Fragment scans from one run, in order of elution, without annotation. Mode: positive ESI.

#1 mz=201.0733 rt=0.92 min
(70.065 5%),(83.049 6%),(95.049 6%),(95.085 6%),(97.065 5%)
(101.060 6%),(115.979 5%),(123.080 6%),(131.974 6%),(146.974 6%)
(159.117 5%),(186.100 6%),(186.990 8%),(201.073 100%)

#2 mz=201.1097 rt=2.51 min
(72.044 5%),(72.081 4%),(86.096 4%),(95.049 4%),(111.044 4%)
(123.080 3%),(137.060 4%),(141.055 6%),(145.101 4%),(155.070 6%)
(155.086 4%),(173.060 4%),(173.096 6%),(201.110 100%)

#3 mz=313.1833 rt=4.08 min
(95.085 21%),(111.026 25%),(113.042 21%),(141.037 32%),(145.101 22%)
(157.032 38%),(159.047 21%),(202.078 25%),(235.096 24%),(249.112 22%)
(281.086 20%),(295.118 25%),(295.173 46%),(313.184 100%)

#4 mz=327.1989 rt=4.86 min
(98.984 60%),(189.091 68%),(202.078 75%),(203.107 63%),(221.117 55%)
(231.102 67%),(235.096 50%),(249.112 88%),(263.128 60%),(267.123 54%)
(277.107 48%),(295.118 48%),(309.134 74%),(327.199 100%)

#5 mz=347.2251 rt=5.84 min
(69.070 6%),(81.070 8%),(83.086 7%),(95.085 8%),(97.101 9%)
(109.101 6%),(119.085 8%),(189.164 7%),(202.078 11%),(241.122 6%)
(287.128 6%),(301.143 6%),(329.139 7%),(347.225 100%)

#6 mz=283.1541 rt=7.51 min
(95.085 12%),(107.085 12%),(111.080 11%),(121.101 11%),(123.080 21%)
(163.112 11%),(191.107 12%),(202.078 17%),(205.122 15%),(207.102 15%)
(223.133 15%),(225.112 11%),(251.128 12%),(283.152 100%)

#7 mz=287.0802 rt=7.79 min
(81.070 54%),(83.086 52%),(95.085 68%),(107.085 59%),(135.080 66%)
(173.132 83%),(191.143 74%),(202.078 75%),(209.154 100%),(219.138 55%)
(227.107 62%),(227.143 57%),(255.159 61%),(287.080 97%)

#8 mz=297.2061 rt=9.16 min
(81.070 63%),(86.096 80%),(95.086 96%),(107.085 56%),(109.101 91%)
(111.044 56%),(121.101 74%),(123.080 72%),(202.078 58%),(210.222 54%)
(211.225 100%),(237.185 99%),(265.180 58%),(279.195 55%)

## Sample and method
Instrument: Orbitrap Exploris 120
Preparation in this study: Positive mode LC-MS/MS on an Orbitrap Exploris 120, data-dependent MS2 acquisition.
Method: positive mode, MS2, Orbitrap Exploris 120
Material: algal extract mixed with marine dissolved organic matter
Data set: DOM Interlab LCMS Study - Lab 19
